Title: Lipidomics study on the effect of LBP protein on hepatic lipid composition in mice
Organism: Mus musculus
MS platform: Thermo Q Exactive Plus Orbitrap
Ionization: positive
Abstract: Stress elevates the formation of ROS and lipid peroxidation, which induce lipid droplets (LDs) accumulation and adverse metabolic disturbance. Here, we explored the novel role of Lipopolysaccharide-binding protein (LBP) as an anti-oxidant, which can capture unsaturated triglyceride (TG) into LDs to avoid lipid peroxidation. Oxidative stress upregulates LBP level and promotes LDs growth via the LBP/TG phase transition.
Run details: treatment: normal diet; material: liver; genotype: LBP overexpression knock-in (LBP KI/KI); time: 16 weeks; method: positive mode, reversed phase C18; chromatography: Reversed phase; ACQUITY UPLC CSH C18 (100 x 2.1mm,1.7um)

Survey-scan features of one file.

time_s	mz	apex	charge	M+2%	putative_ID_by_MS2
562	762.5077	1.5e7	1	-	C41H74NNaO8P+
562	1480.0423	5.5e6	1	47
562	1524.1064	4.0e6	1	43
563	792.5935	4.9e6	1	-	PC O-38:6, C46H82NO7P [M+H]+
567	766.5410	9.3e7	1	13	PE 38:5, C43H76NO8P [M+H]+
567	796.5879	1.2e7	1	17	C45H83NO8P+
567	788.5201	1.2e7	1	14
567	720.5570	6.6e6	1	-	C39H79NO8P+
567	818.6089	2.5e6	1	-
567	1532.0738	2.3e6	1	50
569	808.5875	6.1e7	1	-
569	906.6098	1.1e7	1	17	PI 38:3, C47H85O13P [M+NH4]+
569	629.5534	8.4e6	1	10
569	830.5702	6.9e6	1	-
569	889.5830	3.8e6	1	15
569	911.5651	3.7e6	1	22
572	784.5885	3.0e8	1	13
572	806.5705	3.8e7	1	-
572	822.5441	4.3e6	1	14
573	716.5260	7.5e7	1	11	PE 34:2, C39H74NO8P [M+H]+
573	738.5082	1.0e7	1	-
573	766.5777	4.4e6	1	-	C44H81NO7P+
575	746.5731	1.9e7	1	12	C41H80NO8P [M+H]+
575	748.5309	7.6e6	1	13
576	810.6028	2.8e7	1	14	PC 38:4, C46H84NO8P [M+H]+
577	796.5888	2.2e7	1	14	C45H83NO8P+
577	832.5867	6.1e6	1	-	C46H84NO8P [M+Na]+
577	818.5709	4.8e6	1	18
577	778.5421	3.5e6	1	-	PE 39:6, C44H76NO8P [M+H]+
579	772.5890	1.3e7	1	12	C43H82NO8P [M+H]+
579	794.5707	2.9e6	1	-
580	742.5421	3.3e7	1	11	PE 36:3, C41H76NO8P [M+H]+
580	764.5244	7.6e6	1	-	C41H76NO8P [M+Na]+
580	786.5064	2.2e6	1	-
585	768.5942	5.5e6	1	12	PC O-36:4, C44H82NO7P [M+H]+
585	661.4842	3.0e6	1	11
587	766.5424	9.0e6	1	-	PE 38:5, C43H76NO8P [M+H]+
588	794.6100	5.3e6	1	12	C46H84NO7P [M+H]+
588	637.4840	2.6e6	1	-	C39H66O5 [M+Na]+
589	794.5706	5.2e6	1	-	C43H82NNaO8P+
591	772.5889	3.1e7	1	13	C43H82NO8P [M+H]+
592	810.6046	1.3e7	1	12	C46H84NO8P [M+H]+
592	742.5422	7.3e6	1	14	PE 36:3, C41H76NO8P [M+H]+
592	906.6104	3.7e6	1	18	PI 38:3, C47H85O13P [M+NH4]+
592	798.6044	3.7e6	1	12	C45H85NO8P+
592	734.5734	3.5e6	-	-
592	629.5540	3.3e6	1	-
594	834.6045	2.6e8	1	16	C48H84NO8P [M+H]+
594	856.5861	3.9e7	1	16
594	860.6201	7.4e6	1	18
594	872.5602	4.7e6	1	23
594	924.5741	3.6e6	1	21
594	208.6477	3.0e6	2	-
594	857.0880	2.7e6	1	-
596	724.5313	1.1e7	1	12
596	876.8042	3.1e6	-	-	TG 52:2, C55H102O6 [M+NH4]+
596	746.5136	2.5e6	1	-
596	874.7894	2.2e6	-	-
598	754.5419	7.2e6	1	-	PE 37:4, C42H76NO8P [M+H]+
598	768.5572	3.1e6	-	-
598	744.5937	2.7e6	1	12
599	687.4995	3.0e7	1	11
599	682.5445	2.0e7	1	11	DG 40:8, C43H68O5 [M+NH4]+
599	703.4736	8.8e6	1	15
599	710.5764	3.8e6	1	13
599	750.5467	3.1e6	1	10
603	756.5551	3.3e7	1	-
603	824.5429	4.8e6	1	11
603	772.5286	4.0e6	1	20
604	734.5731	2.0e8	1	11
606	769.5616	2.4e6	2	-
607	731.6102	7.5e6	1	11	C41H84N2O6P+
607	850.5578	6.6e6	1	13
608	782.5700	6.8e7	1	13
608	610.1871	1.7e7	1	39
608	783.0717	6.8e6	1	-
608	798.5439	5.5e6	1	19
608	798.6039	4.5e6	1	13	C45H84NO8P [M+H]+
608	1162.3611	4.1e6	2	-
610	760.5882	1.3e9	1	13	C42H82NO8P [M+H]+
610	1520.1674	3.7e7	1	52
610	1542.1499	8.3e6	1	56
610	771.5776	2.7e6	2	-
612	1570.1841	1.9e7	1	60
612	1552.1363	5.4e6	1	64
612	301.5482	2.3e6	-	-
613	810.6038	7.5e8	1	15	PC 38:4, C46H84NO8P [M+H]+
613	792.5570	1.0e8	1	14	PE 40:6, C45H78NO8P [M+H]+
613	1620.1997	1.2e7	1	49
613	202.6475	7.4e6	2	-
613	1602.1512	6.1e6	1	-
613	202.6536	5.3e6	2	-
613	202.8982	3.9e6	-	-
613	818.5727	2.6e6	1	-	PE 42:7, C47H80NO8P [M+H]+
613	202.9043	2.5e6	-	-
613	811.6966	2.4e6	-	-
615	836.6196	2.7e7	1	16
615	814.5385	5.2e6	1	20
615	1596.1996	3.2e6	1	59
615	789.6139	3.0e6	-	-
616	832.5858	3.3e7	1	-
616	848.5597	3.9e6	1	-	C46H84KNO8P+
617	900.5729	2.8e6	1	-
620	494.5682	1.1e7	1	7
620	587.4684	2.3e6	1	-
621	560.5039	7.0e6	1	-
621	663.4994	6.1e6	1	-
621	538.5220	5.2e6	1	8	Cer 34:1;O2, C34H67NO3 [M+H]+
621	658.5441	5.0e6	1	11	DG 38:6, C41H68O5 [M+NH4]+
621	520.5113	3.2e6	1	-
623	768.5578	6.2e6	-	-
624	876.5738	5.7e6	1	15
625	808.5860	7.8e7	1	-
625	1201.3864	5.0e6	2	-
625	797.5927	3.0e6	2	-
626	786.6045	1.1e9	1	13	C44H85NO8P+
626	812.6194	3.5e7	1	16	C46H87NO8P+
626	663.4574	2.9e7	1	12
626	1572.2004	2.2e7	1	49
626	764.5781	1.5e7	1	13
626	680.4839	1.1e7	1	10
626	1594.1829	7.3e6	1	65
626	809.0875	7.0e6	1	-
626	824.5603	6.5e6	1	19	C44H84KNO8P+
626	608.5281	5.0e6	1	10
628	708.5158	1.1e7	1	14
628	750.5627	9.2e6	1	18
629	848.6197	5.1e6	1	19	C49H86NO8P [M+H]+
630	740.5236	3.4e6	1	-	C39H76NO8P [M+Na]+
631	718.5419	2.1e7	1	11	PE 34:1, C39H76NO8P [M+H]+
634	768.5574	2.9e8	1	13
634	790.5388	2.6e7	1	13
634	1536.1060	1.9e7	1	52
634	794.5728	8.9e6	1	-	PE 40:5, C45H80NO8P [M+H]+
634	1558.0879	6.3e6	1	49
634	774.6040	6.0e6	1	16
634	820.6250	3.9e6	1	17	C48H86NO7P [M+H]+
634	806.5124	2.8e6	1	19
634	627.5383	2.4e6	1	12
634	869.6779	2.2e6	1	-
636	824.6199	5.0e6	1	16	C47H86NO8P [M+H]+
637	812.5216	3.2e6	1	14
640	639.4993	3.6e7	1	10
640	634.5442	2.1e7	1	11
640	655.4733	7.1e6	1	14
640	748.5891	2.5e6	1	-	PC 33:0, C41H82NO8P [M+H]+
640	662.5760	2.3e6	1	9
641	836.6191	1.4e7	1	22
641	1482.9104	5.6e6	1	43
641	1504.8920	4.8e6	1	40
641	858.6023	3.0e6	1	18
642	876.8047	4.7e6	1	28
642	874.7899	3.4e6	1	-
644	812.6200	9.8e7	1	15	C46H87NO8P+
644	834.6020	1.7e7	1	-
645	1456.8944	6.8e6	1	41
646	744.5574	5.4e7	1	13
646	774.6043	1.3e7	1	14
646	766.5395	9.4e6	1	-
646	1478.8762	5.9e6	1	36
646	776.5626	4.2e6	1	-	C45H79NO7P+
646	796.5859	2.2e6	1	-
648	824.6200	1.0e7	1	14	C47H86NO8P [M+H]+
648	720.5940	5.9e6	1	12	C40H83NO7P+
648	806.5733	2.4e6	1	-
648	752.5626	2.3e6	1	-
649	800.6202	4.8e6	1	15	C45H86NO8P [M+H]+
649	846.6022	2.7e6	1	16	C47H86NNaO8P+
652	746.6096	5.1e6	1	11
655	663.4995	1.2e7	1	22
655	658.5446	7.5e6	1	28	DG 38:6, C41H68O5 [M+NH4]+
655	679.4739	3.4e6	1	23
657	689.5152	1.6e7	1	12
657	684.5601	1.0e7	1	15	DG 40:7, C43H70O5 [M+NH4]+
657	705.4894	4.3e6	1	17
657	782.5733	3.7e6	1	-
661	800.6204	1.2e7	1	14	C45H86NO8P [M+H]+
661	794.5734	3.5e6	1	17	PE 40:5, C45H80NO8P [M+H]+
663	862.6363	3.0e6	1	17	PC 42:6, C50H88NO8P [M+H]+
663	838.6362	2.9e6	1	18
664	770.5735	9.1e6	1	13	PE 38:3, C43H80NO8P [M+H]+
664	792.5557	2.3e6	1	-
666	812.6203	3.4e6	1	14	PC 38:3, C46H86NO8P [M+H]+
668	684.2071	1.9e7	1	52
668	782.5735	5.8e6	1	-
668	752.5632	5.4e6	1	12
675	762.6049	1.7e7	1	12	C42H85NO8P+
675	784.5871	3.6e6	1	-
677	639.4994	1.0e7	1	9
677	634.5440	4.5e6	1	10
677	655.4737	2.3e6	1	16
678	785.6571	7.2e6	1	13	C45H90N2O6P+
678	1470.9103	2.8e6	1	41
678	807.6387	2.6e6	1	11
679	759.6406	6.8e6	1	13	C43H88N2O6P+
679	665.5149	5.9e6	1	12
679	660.5594	4.2e6	1	17	DG 38:5, C41H70O5 [M+NH4]+
679	589.4828	2.8e6	1	9
679	781.6241	2.4e6	1	13
681	788.6196	1.4e8	1	13	C44H86NO8P [M+H]+
681	810.6013	3.2e7	1	13
681	826.5752	3.1e6	1	16	C44H86KNO8P+
681	878.5895	2.9e6	1	17
683	838.6355	6.8e6	1	-
685	811.6724	8.6e6	1	15	C47H92N2O6P+
685	833.6548	3.0e6	1	17
690	522.6000	8.1e6	1	7
693	615.4989	5.1e7	1	9
693	610.5442	2.0e7	1	10
693	631.4733	8.0e6	1	13
696	814.6360	1.4e7	1	14	C46H88NO8P [M+H]+
697	641.5148	5.3e7	1	10
697	636.5601	3.2e7	1	10	DG 36:3, C39H70O5 [M+NH4]+
697	657.4889	8.7e6	1	14	C39H70KO5+
697	664.5913	2.3e6	1	10
701	746.5735	7.3e6	1	12
701	768.5555	2.6e6	1	-
704	796.5894	3.6e6	1	14	PE 40:4, C45H82NO8P [M+H]+
710	1484.9274	3.7e6	1	39
710	1506.9090	2.9e6	1	39
711	799.6730	4.5e6	1	13	C46H92N2O6P+
716	773.6576	2.6e6	1	14	C44H90N2O6P+
725	691.5317	2.4e6	1	-
726	480.5167	3.5e6	1	6
731	758.2259	1.6e7	1	60
744	813.6877	9.5e7	1	15	C47H94N2O6P+
744	835.6694	4.1e7	1	14	C47H93N2NaO6P+
744	851.6430	3.2e6	1	20
744	903.6576	3.2e6	1	14
747	667.5303	1.0e7	1	11
747	662.5751	7.5e6	1	10	DG 38:4, C41H72O5 [M+NH4]+
747	683.5044	2.3e6	1	37
749	809.6540	2.1e7	1	15
749	617.5144	1.7e7	1	8
749	612.5593	3.7e6	1	10	DG 34:1, C37H70O5 [M+NH4]+
749	633.4887	2.7e6	1	15
750	787.6720	5.3e7	1	13
753	643.5305	2.1e7	1	10
753	638.5755	7.1e6	1	11	DG 36:2, C39H72O5 [M+NH4]+
753	659.5048	4.2e6	1	14
761	669.5472	2.4e6	1	10
768	832.6686	2.8e6	1	16	C48H91NNaO8+
771	668.5994	3.7e6	1	11	C42H79NNaO3+
771	646.6173	2.3e6	1	12	Cer 42:3;O2, C42H79NO3 [M+H]+
774	806.6526	2.3e6	1	14
777	269.2277	2.2e6	1	-
782	801.6889	1.8e7	1	14
782	823.6709	5.5e6	1	14
788	832.2451	1.1e7	1	69
788	771.6154	2.7e6	1	14
797	508.5483	7.5e6	1	7
804	647.4628	7.8e6	1	11
810	749.5524	4.1e6	1	16
810	744.5971	3.3e6	1	15
814	815.7044	3.7e7	1	15	C47H96N2O6P+
814	837.6862	1.3e7	1	16
828	670.6145	2.4e7	1	11
828	648.6327	2.0e7	1	11	Cer 42:2;O2, C42H81NO3 [M+H]+
828	630.6219	7.8e6	1	10	Cer 42:2;O2, C42H81NO3 [M+H-H2O]+
833	644.5990	1.2e7	1	10	C40H79NNaO3+
833	622.6170	8.3e6	1	10	Cer 40:1;O2, C40H79NO3 [M+H]+
833	604.6063	3.9e6	1	9	Cer 40:1;O2, C40H79NO3 [M+H-H2O]+
835	906.2641	8.0e6	1	80
836	834.6837	2.2e6	1	16
847	269.2276	1.1e8	1	2
855	814.6760	2.2e6	1	17
864	658.6148	7.2e6	1	11
864	536.5794	5.8e6	1	7
864	636.6329	5.0e6	1	11	Cer 41:1;O2, C41H81NO3 [M+H]+
864	618.6220	2.3e6	1	9	Cer 41:1;O2, C41H81NO3 [M+H-H2O]+
878	980.2838	7.0e6	1	90
891	672.6305	1.5e7	1	11
891	650.6486	1.2e7	1	11	Cer 42:1;O2, C42H83NO3 [M+H]+
891	632.6377	4.8e6	1	10
898	812.6588	3.2e7	1	20
898	817.6135	2.7e7	1	18
898	795.6322	1.2e7	1	20
898	840.6900	8.7e6	1	20
898	833.5877	4.0e6	1	25
908	269.2276	1.1e7	1	-
910	1054.3032	7.8e6	1	99
921	1440.9969	4.7e6	1	45
921	573.4905	2.1e6	1	-
924	866.7270	3.1e6	1	-	TG 52:7, C55H92O6 [M+NH4]+
924	916.7433	2.3e6	1	36
924	966.7590	2.2e6	1	-	TG 60:13, C63H96O6 [M+NH4]+
926	1467.0112	4.4e7	1	44
926	599.5062	3.4e7	1	10
926	1471.9652	1.4e7	1	44
926	942.7586	1.1e7	1	32	TG 58:11, C61H96O6 [M+NH4]+
926	1449.9851	1.0e7	1	47
926	970.7894	3.3e6	1	27
926	1495.0425	2.3e6	1	37
927	992.7750	1.2e7	1	27
929	1020.8059	4.0e6	1	28
929	997.7305	2.6e6	1	27
931	1493.0277	2.2e6	1	-
936	1128.3222	6.4e6	1	105
941	968.7747	7.0e6	1	27	TG 60:12, C63H98O6 [M+NH4]+
941	973.7304	4.1e6	1	24
943	866.7274	2.7e6	1	-	TG 52:7, C55H92O6 [M+NH4]+
944	842.7270	5.3e6	1	-	TG 50:5, C53H92O6 [M+NH4]+
944	1443.0120	2.5e6	1	42
945	892.7427	1.6e7	1	-	TG 54:8, C57H94O6 [M+NH4]+
945	868.7424	1.5e7	1	-
945	601.5221	5.4e6	1	10
945	1473.9813	5.0e6	1	42
945	897.6978	4.0e6	1	-	C57H94O6 [M+Na]+
945	942.7584	3.0e6	1	-	C61H96O6 [M+NH4]+
947	918.7583	4.2e7	1	29
947	1469.0269	1.3e7	1	43
947	923.7136	1.0e7	1	-
947	947.7908	8.1e6	1	9
947	599.5064	6.7e6	1	-
947	1452.0003	3.0e6	1	47
948	1495.0431	3.0e6	1	52
951	944.7742	5.1e7	1	28	TG 58:10, C61H98O6 [M+NH4]+
951	949.7294	1.9e7	1	24	C61H98O6 [M+Na]+
951	972.8052	1.1e7	1	24
951	965.7038	3.7e6	1	32
955	968.7745	1.5e7	1	-	TG 60:12, C63H98O6 [M+NH4]+
955	994.7906	7.0e6	1	-	C65H104NO6+
955	973.7301	6.8e6	1	-
955	1202.3403	6.2e6	1	-
955	999.7463	3.0e6	1	26	C65H100O6 [M+Na]+
956	873.6980	7.1e6	1	18
961	906.7586	2.5e6	1	-	TG 55:8, C58H96O6 [M+NH4]+
962	792.7111	8.0e6	1	17
962	797.6664	2.8e6	1	16
964	818.7267	2.3e7	1	21
964	823.6819	6.9e6	1	17
964	1471.0425	3.5e6	1	40
964	601.5223	3.1e6	1	-	C39H69O4+
965	975.7461	3.7e6	1	31
965	998.8183	2.3e6	1	-
966	844.7426	4.6e7	1	20	TG 50:4, C53H94O6 [M+NH4]+
966	944.7743	2.1e7	1	-	TG 58:10, C61H98O6 [M+NH4]+
966	970.7902	1.2e7	1	-
966	849.6979	1.1e7	1	19	C53H94NaO6+
966	949.7299	6.0e6	1	-
968	870.7582	9.5e7	1	24
968	875.7134	2.7e7	1	19
968	891.6876	3.7e6	1	23
968	900.7946	3.0e6	1	-
968	940.8372	2.9e6	1	-
968	954.8528	2.9e6	1	24
970	894.7584	5.1e7	1	-	TG 54:7, C57H96O6 [M+NH4]+
970	901.7282	2.6e7	1	-
970	899.7134	1.5e7	1	-
970	868.7430	7.5e6	1	-	TG 52:6, C55H94O6 [M+NH4]+
970	1276.3587	4.9e6	1	-
970	917.7028	3.0e6	1	-
970	873.6977	2.3e6	1	-
971	896.7730	9.7e7	1	27	TG 54:6, C57H98O6 [M+NH4]+
971	980.8680	2.3e6	1	38
973	1004.8691	8.0e6	1	26
973	908.7741	5.5e6	1	19	TG 55:7, C58H98O6 [M+NH4]+
974	920.7739	3.4e8	1	24
974	946.7892	1.3e8	1	-
974	925.7289	5.1e7	1	-
974	951.7451	2.0e7	1	-
974	974.8203	1.1e7	1	-
974	990.8537	7.4e6	1	31
974	941.7034	6.4e6	1	-
974	230.1899	4.2e6	2	-
974	967.7195	2.8e6	1	41
974	230.4406	2.7e6	-	-
974	1030.8848	2.4e6	1	-
974	1016.8699	2.3e6	1	-
976	972.8055	4.1e6	1	-	TG 60:10, C63H102O6 [M+NH4]+
976	832.7426	3.9e6	1	20	TG 49:3, C52H94O6 [M+NH4]+
979	858.7586	7.6e6	1	22	TG 51:4, C54H96O6 [M+NH4]+
979	863.7141	3.0e6	1	19
980	884.7742	5.4e6	1	-
983	922.7892	1.0e8	1	38	TG 56:7, C59H100O6 [M+NH4]+
983	901.7287	3.4e7	1	-
983	927.7443	2.5e7	1	24
983	951.8225	9.3e6	1	11
983	917.7036	3.7e6	1	-
983	908.7739	3.7e6	1	-
983	943.7184	3.3e6	1	-
983	1006.8845	2.3e6	-	-
984	896.7739	1.4e8	1	-
984	1350.3776	3.3e6	1	-
984	980.8681	3.0e6	1	-
984	966.8531	3.0e6	1	-
984	934.7894	2.7e6	1	-
986	794.7266	1.3e7	1	17
986	825.6979	1.2e7	1	16
986	768.7111	2.8e6	1	-
986	799.6819	2.7e6	-	-
987	820.7424	6.3e7	1	18	TG 48:2, C51H94O6 [M+NH4]+
987	851.7132	4.5e7	1	19	C53H96O6 [M+Na]+
987	867.6872	5.2e6	1	-
988	846.7583	3.9e8	1	20	TG 50:3, C53H96O6 [M+NH4]+
988	916.8369	9.1e6	1	22
988	930.8517	9.1e6	1	19
988	211.6862	4.3e6	-	-
988	1706.4510	4.2e6	1	72
988	1680.4360	3.2e6	-	-
